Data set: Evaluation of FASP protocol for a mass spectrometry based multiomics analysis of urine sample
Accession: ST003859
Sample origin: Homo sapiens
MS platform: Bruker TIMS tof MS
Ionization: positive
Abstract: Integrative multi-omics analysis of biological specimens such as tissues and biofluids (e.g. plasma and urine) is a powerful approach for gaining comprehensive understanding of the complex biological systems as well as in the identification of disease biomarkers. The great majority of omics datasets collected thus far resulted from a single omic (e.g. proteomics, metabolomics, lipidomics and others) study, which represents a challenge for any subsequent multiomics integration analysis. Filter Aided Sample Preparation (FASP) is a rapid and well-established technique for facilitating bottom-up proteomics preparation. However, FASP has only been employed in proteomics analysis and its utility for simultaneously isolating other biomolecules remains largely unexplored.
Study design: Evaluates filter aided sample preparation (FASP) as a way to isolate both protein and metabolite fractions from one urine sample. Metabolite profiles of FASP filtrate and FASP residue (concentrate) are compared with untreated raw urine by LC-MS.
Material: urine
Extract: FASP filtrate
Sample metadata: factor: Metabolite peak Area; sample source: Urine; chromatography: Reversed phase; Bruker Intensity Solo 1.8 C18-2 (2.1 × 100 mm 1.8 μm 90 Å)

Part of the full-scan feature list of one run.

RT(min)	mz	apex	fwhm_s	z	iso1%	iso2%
6.35	363.160	1.8e3	6	-	-	-
6.36	228.156	6.3e3	3	-	-	-
6.36	344.177	3.5e3	7	1	25	-
6.36	382.109	2.9e3	6	1	29	-
6.36	218.172	2.8e3	5	-	-	-
6.37	210.146	3.7e3	4	-	-	-
6.37	116.069	3.2e3	17	-	-	-
6.37	245.183	2.3e3	10	-	-	-
6.37	175.146	1.9e3	5	-	-	-
6.37	200.162	1.9e3	5	-	-	-
6.38	265.116	6.3e3	5	-	-	-
6.38	166.084	5.6e3	12	-	-	-
6.38	354.151	3.4e3	4	-	-	-
6.38	333.077	3.0e3	5	-	-	-
6.38	396.123	2.4e3	6	-	-	-
6.38	283.125	2.1e3	6	-	-	-
6.38	262.116	2.0e3	3	-	-	-
6.39	51.022	8.2e3	8	-	-	-
6.39	311.130	5.3e3	5	1	23	-
6.39	348.233	5.1e3	6	1	23	-
6.39	203.040	4.9e3	5	-	-	-
6.39	314.156	4.3e3	5	1	23	-
6.39	333.047	3.4e3	6	-	-	-
6.39	206.025	3.3e3	6	-	-	-
6.39	180.009	2.8e3	5	-	-	-
6.39	293.055	2.6e3	6	-	-	-
6.39	428.114	2.2e3	6	-	-	-
6.39	282.142	2.1e3	6	-	-	-
6.39	309.104	1.8e3	3	-	-	-
6.40	269.056	6.7e3	5	1	16	12
6.40	328.156	6.5e3	5	-	-	-
6.40	162.020	6.3e3	6	-	-	-
6.40	251.045	4.8e3	5	1	22	-
6.40	318.096	2.5e3	5	-	-	-
6.40	453.155	1.8e3	5	-	-	-
6.40	621.124	1.8e3	4	-	-	-
6.40	288.177	1.7e3	9	-	-	-
6.41	135.053	8.3e3	6	1	10	-
6.41	328.098	3.4e3	7	1	36	16
6.41	269.110	3.4e3	4	-	-	-
6.41	227.135	3.2e3	4	-	-	-
6.41	330.224	2.7e3	5	-	-	-
6.41	195.110	2.3e3	7	-	-	-
6.41	410.151	1.9e3	4	-	-	-
6.41	362.213	1.7e3	9	-	-	-
6.42	332.130	5.1e3	6	1	16	-
6.42	152.069	5.1e3	6	-	-	-
6.42	309.053	3.3e3	9	-	-	-
6.42	365.152	2.9e3	6	-	-	-
6.42	350.081	2.2e3	6	-	-	-
6.42	452.151	1.9e3	5	-	-	-
6.42	76.039	1.8e3	7	-	-	-
6.43	279.097	5.4e3	5	1	17	-
6.43	85.028	2.7e3	6	-	-	-
6.43	160.095	2.1e3	6	-	-	-
6.43	233.125	1.8e3	10	-	-	-
6.43	207.063	8.4e3	5	1	14	-
6.43	153.053	4.3e3	7	-	-	-
6.43	329.082	1.8e3	7	-	-	-
6.44	334.136	4.0e3	6	1	25	-
6.44	133.084	2.6e3	6	-	-	-
6.44	405.128	2.6e3	10	-	-	-
6.44	251.136	1.8e3	5	-	-	-
6.45	358.194	2.0e3	5	-	-	-
6.45	244.141	1.9e3	5	-	-	-
6.45	177.110	1.9e3	6	-	-	-
6.46	194.079	8.4e3	6	1	13	-
6.46	345.111	2.4e3	6	-	-	-
6.46	118.063	2.1e3	6	-	-	-
6.46	283.170	1.8e3	13	-	-	-
6.47	261.121	8.9e3	6	-	-	-
6.47	146.058	5.0e3	6	-	-	-
6.47	371.261	2.8e3	4	1	24	-
6.47	144.079	2.1e3	5	-	-	-
6.47	257.183	2.0e3	4	-	-	-
6.48	295.111	9.2e3	6	1	20	-
6.48	257.147	6.4e3	6	1	14	-
6.48	326.169	5.1e3	9	-	-	-
6.48	401.198	4.5e3	8	1	27	-
6.48	313.081	4.2e3	6	1	28	-
6.48	290.193	2.8e3	7	-	-	-
6.48	212.089	2.2e3	7	-	-	-
6.48	408.183	1.8e3	5	-	-	-
6.49	370.109	3.2e3	6	1	40	-
6.49	629.713	2.6e3	4	2	44	-
6.49	286.136	2.5e3	6	-	-	-
6.49	206.079	2.1e3	7	-	-	-
6.49	287.193	2.0e3	5	-	-	-
6.50	229.071	6.7e3	6	-	-	-
6.50	565.193	4.4e3	4	2	54	-
6.50	357.124	3.7e3	7	1	31	-
6.50	247.104	2.2e3	9	-	-	-
6.50	480.229	1.8e3	3	-	-	-
6.50	262.123	1.7e3	5	-	-	-
6.51	89.038	7.7e3	10	-	-	-
6.51	63.022	5.3e3	6	-	-	-
6.51	116.048	4.2e3	6	-	-	-
6.51	409.156	4.2e3	14	-	-	-
6.51	61.007	3.9e3	11	-	-	-
6.51	172.038	2.5e3	5	-	-	-
6.51	244.024	2.4e3	6	-	-	-
6.51	275.157	2.3e3	6	-	-	-
6.51	463.127	2.2e3	8	1	34	-
6.51	239.137	1.8e3	5	-	-	-
6.51	353.082	1.7e3	11	-	-	-
6.52	222.084	5.7e3	6	-	-	-
6.52	442.149	2.9e3	10	1	43	-
6.52	342.186	2.6e3	3	-	-	-
6.53	259.097	4.5e3	4	-	-	-
6.53	286.068	2.5e3	7	-	-	-
6.53	165.052	1.7e3	6	-	-	-
6.54	304.078	9.3e3	6	1	25	-
6.54	304.208	7.3e3	5	1	23	-
6.54	322.088	7.2e3	6	1	21	-
6.54	164.069	6.1e3	6	-	-	-
6.54	260.089	5.5e3	7	1	25	-
6.54	390.135	4.4e3	6	-	-	-
6.54	245.183	4.2e3	4	-	-	-
6.54	205.095	4.0e3	6	-	-	-
6.54	260.055	3.9e3	5	-	-	-
6.54	208.094	3.8e3	6	-	-	-
6.54	81.033	3.5e3	6	-	-	-
6.54	363.159	3.3e3	6	1	19	-
6.54	230.078	3.0e3	6	-	-	-
6.54	358.201	2.3e3	6	-	-	-
6.54	197.079	2.1e3	7	-	-	-
6.54	199.094	2.0e3	8	-	-	-
6.54	291.168	1.7e3	6	-	-	-
6.55	395.090	4.5e3	6	1	18	-
6.55	86.096	3.9e3	6	-	-	-
6.55	254.099	3.5e3	7	-	-	-
6.55	198.129	3.2e3	6	-	-	-
6.55	281.145	2.7e3	5	-	-	-
6.55	147.053	2.4e3	6	-	-	-
6.55	268.162	2.4e3	5	-	-	-
6.56	163.037	2.7e3	8	-	-	-
6.56	227.125	2.0e3	13	-	-	-
6.57	407.216	6.6e3	5	1	25	-
6.57	272.089	5.1e3	6	-	-	-
6.57	255.131	4.7e3	7	1	18	-
6.57	391.152	4.5e3	7	1	18	-
6.57	249.120	4.0e3	7	-	-	-
6.57	323.150	3.1e3	4	-	-	-
6.57	286.198	2.8e3	4	-	-	-
6.57	427.164	2.1e3	3	-	-	-
6.57	122.025	1.7e3	9	-	-	-
6.58	319.098	7.4e3	7	-	-	-
6.58	371.140	6.8e3	6	1	18	10
6.58	209.126	3.1e3	12	-	-	-
6.58	405.181	3.1e3	6	1	21	-
6.58	250.108	3.0e3	6	-	-	-
6.59	433.260	8.7e3	3	1	18	-
6.59	310.125	5.6e3	4	1	19	-
6.59	164.035	4.8e3	7	-	-	-
6.59	344.203	3.7e3	6	-	-	-
6.59	366.113	3.2e3	5	-	-	-
6.59	451.122	2.0e3	5	-	-	-
6.59	229.152	1.8e3	6	-	-	-
6.59	304.045	1.7e3	9	-	-	-
6.60	217.095	6.8e3	6	1	18	-
6.60	144.079	4.6e3	5	1	17	-
6.60	510.159	2.5e3	6	-	-	-
6.60	360.173	1.8e3	6	-	-	-
6.61	440.205	4.6e3	4	1	27	-
6.61	211.141	2.5e3	7	-	-	-
6.62	318.223	6.8e3	5	1	18	-
6.62	62.014	3.5e3	5	-	-	-
6.62	259.199	2.3e3	5	-	-	-
6.62	285.141	1.9e3	6	-	-	-
6.63	340.171	5.7e3	7	-	-	-
6.63	360.064	5.5e3	6	-	-	-
6.63	356.166	4.1e3	6	-	-	-
6.63	301.082	4.1e3	7	1	24	-
6.63	303.098	2.6e3	5	-	-	-
6.63	167.068	2.5e3	14	-	-	-
6.63	365.080	2.2e3	7	-	-	-
6.64	200.104	6.0e3	5	-	-	-
6.64	237.071	2.5e3	12	-	-	-
6.64	480.249	2.4e3	5	1	33	-
6.65	304.162	1.9e3	4	-	-	-
6.66	209.042	2.2e3	13	-	-	-
6.66	740.333	1.9e3	4	1	59	-
6.66	449.102	1.9e3	6	1	30	-
6.67	280.151	5.2e3	4	-	-	-
6.67	291.083	4.1e3	7	1	19	-
6.67	138.064	4.0e3	5	-	-	-
6.67	346.193	2.9e3	9	-	-	-
6.67	420.126	2.1e3	5	-	-	-
6.67	382.109	1.9e3	6	-	-	-
6.68	377.139	9.7e3	8	1	21	-
6.68	372.182	8.4e3	6	1	19	-
6.68	297.177	5.6e3	4	1	13	-
6.68	355.155	4.5e3	5	-	-	-
6.68	72.080	3.0e3	11	-	-	-
6.68	269.157	2.9e3	5	1	27	-
6.68	489.095	2.3e3	6	-	-	-
6.68	303.139	2.2e3	6	-	-	-
6.68	321.176	2.2e3	4	-	-	-
6.68	257.096	2.0e3	4	-	-	-
6.69	251.082	3.3e3	4	-	-	-
6.69	223.094	3.0e3	7	-	-	-
6.69	344.112	2.5e3	3	-	-	-
6.69	193.047	2.3e3	14	-	-	-
6.69	409.178	2.0e3	5	-	-	-
6.69	212.088	1.9e3	7	-	-	-
6.69	538.153	1.9e3	5	-	-	-
6.69	369.113	1.8e3	5	-	-	-
6.69	330.223	1.8e3	6	-	-	-
6.70	234.055	4.8e3	4	-	-	-
6.70	293.112	2.4e3	4	-	-	-
6.70	442.149	2.0e3	7	-	-	-
6.71	177.052	8.1e3	7	-	-	-
6.71	466.224	3.0e3	5	1	43	-
6.71	391.095	2.3e3	6	1	33	-
6.72	327.083	9.9e3	5	-	-	-
6.72	423.134	5.9e3	7	-	-	-
6.72	239.136	4.7e3	5	1	19	-
6.72	281.097	2.7e3	6	-	-	-
6.72	327.195	2.1e3	7	-	-	-
6.72	225.071	2.1e3	7	-	-	-
6.72	191.068	2.1e3	7	-	-	-
6.72	285.121	1.9e3	17	-	-	-
6.72	370.109	1.8e3	6	-	-	-
6.73	369.077	4.8e3	6	-	-	-
6.74	441.145	8.4e3	8	-	-	-
6.74	326.192	5.6e3	6	-	-	-
6.74	487.165	4.8e3	6	1	41	-
6.74	223.141	3.9e3	3	-	-	-
6.74	463.126	2.9e3	7	-	-	-
6.74	427.129	2.7e3	6	-	-	-
6.74	431.216	2.6e3	4	-	-	-
6.74	210.080	2.0e3	7	-	-	-
6.74	389.213	1.9e3	5	-	-	-
6.75	185.079	6.2e3	6	-	-	-
6.75	227.136	4.2e3	9	-	-	-
6.75	231.110	3.9e3	6	-	-	-
6.75	342.187	3.7e3	5	1	20	-
6.75	320.118	3.7e3	5	-	-	-
6.75	346.218	3.5e3	5	1	18	-
6.75	311.136	3.3e3	6	1	24	-
6.75	439.213	3.3e3	3	-	-	-
6.75	185.126	3.2e3	6	-	-	-
6.75	301.172	3.1e3	5	-	-	-
6.75	149.058	2.6e3	8	-	-	-
6.75	383.091	2.2e3	9	-	-	-
6.75	245.183	1.7e3	5	-	-	-
6.76	318.223	9.0e3	7	1	20	-
6.76	326.155	1.7e3	6	-	-	-
6.77	445.139	3.5e3	6	1	30	-
6.77	367.098	1.8e3	9	-	-	-
6.78	385.108	4.3e3	6	-	-	-
6.78	259.106	4.3e3	6	-	-	-
6.78	258.166	3.8e3	5	-	-	-
6.78	387.196	2.9e3	6	1	26	-
6.78	232.114	2.2e3	9	-	-	-
6.79	184.058	5.0e3	7	-	-	-
6.79	277.115	3.9e3	6	1	22	-
6.79	252.083	3.6e3	8	-	-	-
6.79	243.110	3.5e3	5	1	29	-
6.79	317.145	2.1e3	5	1	27	-
6.79	211.167	2.1e3	7	-	-	-
6.79	392.175	1.9e3	5	1	36	-
6.79	207.110	1.9e3	5	-	-	-
6.79	257.008	1.8e3	7	-	-	-
6.80	278.138	7.7e3	4	-	-	-
6.80	192.063	5.2e3	6	-	-	-
6.80	261.112	4.2e3	4	-	-	-
6.80	402.228	3.2e3	6	-	-	-
6.80	179.068	3.1e3	4	-	-	-
6.80	193.156	2.5e3	6	-	-	-
6.80	207.024	2.3e3	5	-	-	-
6.80	315.151	2.0e3	6	-	-	-
6.81	306.044	5.5e3	5	1	25	-
6.81	294.044	4.4e3	5	1	17	-
6.81	109.027	3.0e3	6	-	-	-
6.81	289.034	2.9e3	6	-	-	-
6.81	175.146	2.6e3	6	-	-	-
6.81	206.040	2.5e3	7	-	-	-
6.81	225.059	2.3e3	5	-	-	-
6.81	407.184	1.8e3	6	-	-	-
6.82	354.078	3.3e3	6	-	-	-
6.82	269.110	3.2e3	7	-	-	-
6.82	430.220	1.9e3	6	-	-	-
6.82	291.090	1.8e3	6	-	-	-
6.82	229.102	1.8e3	8	-	-	-
6.83	226.105	9.6e3	7	1	21	-
6.83	146.058	9.5e3	6	1	12	-
6.83	244.094	6.9e3	6	-	-	-
6.83	152.069	4.3e3	5	-	-	-
6.83	351.065	2.0e3	5	-	-	-
6.83	560.989	1.8e3	4	3	135	-
6.83	215.122	1.7e3	6	-	-	-
6.84	394.240	8.2e3	4	1	25	-
6.84	245.089	7.3e3	5	1	19	-
6.84	285.081	4.9e3	4	1	24	-
6.84	221.090	4.0e3	5	1	16	-
6.84	354.187	1.7e3	4	-	-	-
6.85	203.079	4.3e3	5	-	-	-
6.85	157.074	3.9e3	5	1	20	-
6.85	302.146	3.4e3	16	-	-	-
6.85	217.095	3.0e3	5	-	-	-
6.85	175.085	2.8e3	4	-	-	-
6.85	229.061	2.3e3	6	-	-	-
6.85	360.187	2.2e3	5	1	33	-
6.85	353.082	2.0e3	2	-	-	-
6.85	393.074	1.9e3	3	-	-	-
6.85	195.063	4.3e3	4	-	-	-
6.85	401.137	2.0e3	12	-	-	-
6.86	637.325	6.6e3	4	1	43	-
6.86	407.090	3.9e3	3	-	-	-
6.86	328.098	3.7e3	10	-	-	-
6.86	470.215	3.4e3	4	1	21	-
6.86	215.173	2.9e3	5	-	-	-
6.86	378.164	2.0e3	6	-	-	-
6.86	310.161	1.8e3	4	-	-	-
6.86	201.109	1.8e3	5	-	-	-
6.87	223.141	4.3e3	5	1	11	-
6.87	428.205	2.8e3	5	1	31	-
6.88	324.177	2.9e3	5	1	31	-
6.88	303.097	1.9e3	8	-	-	-
6.89	100.075	3.6e3	5	-	-	-
6.90	266.139	4.0e3	8	-	-	-
6.90	284.089	3.2e3	7	-	-	-
6.90	92.056	2.8e3	7	-	-	-
6.90	446.215	1.9e3	5	1	33	-
6.90	734.323	1.7e3	5	1	55	-
6.91	433.232	4.3e3	5	1	22	12
6.91	249.110	2.6e3	9	-	-	-
6.91	553.182	2.3e3	9	-	-	-
6.91	846.242	2.2e3	8	-	-	-
6.91	322.128	2.1e3	10	1	21	-
6.92	416.208	4.4e3	6	-	-	-
6.92	421.163	2.6e3	6	1	22	-
6.93	221.096	2.6e3	7	-	-	-
6.94	60.080	3.0e3	11	-	-	-
6.95	86.096	9.0e3	10	-	-	-
6.95	46.065	4.8e3	12	-	-	-
6.95	232.188	4.6e3	5	1	14	-
6.95	304.208	2.8e3	6	-	-	-
6.95	114.065	2.1e3	10	-	-	-
6.95	480.181	2.0e3	5	-	-	-
6.95	211.105	2.0e3	10	-	-	-
6.95	304.074	1.8e3	9	-	-	-
6.96	130.370	8.6e3	7	-	-	-
6.96	831.277	3.5e3	8	-	-	-
6.96	847.247	2.2e3	8	-	-	-
6.96	793.331	1.8e3	6	1	48	-
6.97	202.084	4.6e3	7	-	-	-
6.97	567.170	4.5e3	9	1	34	12
6.97	583.141	3.4e3	9	1	36	-
6.97	331.227	2.7e3	6	-	-	-
6.98	41.038	4.2e3	9	-	-	-
6.98	322.161	3.6e3	5	1	28	-
6.98	372.244	1.9e3	5	-	-	-
6.99	279.167	3.9e3	4	1	22	-
6.99	582.134	3.3e3	9	-	-	-
6.99	498.089	2.6e3	5	1	30	41
6.99	466.140	2.2e3	4	1	41	-
7.00	289.136	5.6e3	5	-	-	-
7.00	270.071	3.9e3	8	1	21	-
7.00	482.118	3.3e3	5	1	29	-
7.01	318.224	5.2e3	5	1	24	-
7.01	311.118	3.7e3	5	1	21	-
7.01	302.193	3.4e3	6	-	-	-
7.01	354.187	1.8e3	5	-	-	-
7.02	290.139	2.8e3	4	-	-	-
7.02	317.167	2.7e3	5	-	-	-
7.02	309.177	1.9e3	4	-	-	-
7.03	81.033	9.4e3	7	-	-	-
7.03	55.017	3.2e3	6	-	-	-
7.03	389.212	1.9e3	5	-	-	-
7.04	399.123	9.0e3	5	1	30	-
7.04	162.053	9.0e3	5	1	12	-
7.04	640.279	5.7e3	4	1	39	13
7.04	154.085	4.4e3	5	-	-	-
7.04	403.191	3.4e3	4	-	-	-
7.04	74.014	3.0e3	7	-	-	-
7.04	359.120	2.4e3	6	-	-	-
7.04	225.120	2.2e3	12	-	-	-
7.04	465.095	1.9e3	4	-	-	-
7.04	209.151	1.8e3	5	-	-	-
7.04	95.048	1.8e3	8	-	-	-
7.04	459.156	1.7e3	5	-	-	-
7.04	578.180	1.7e3	4	-	-	-
7.05	397.066	7.2e3	6	1	24	-
7.05	275.103	7.0e3	6	1	17	-
7.05	626.263	6.9e3	4	1	37	10
7.05	413.038	5.7e3	6	1	31	29
7.05	65.001	5.7e3	7	-	-	-
7.05	591.087	4.7e3	5	1	45	17
7.05	330.114	4.7e3	7	1	25	-
7.05	381.102	4.0e3	6	-	-	-
7.05	560.145	3.3e3	5	1	43	29
7.05	257.125	2.8e3	4	1	27	-
7.05	399.088	2.4e3	6	-	-	-
7.05	594.095	2.1e3	5	1	34	31
7.06	116.069	9.7e3	6	1	9	-
7.06	381.076	4.6e3	5	-	-	-
7.06	226.105	4.4e3	6	-	-	-
7.06	412.030	4.2e3	6	-	-	-
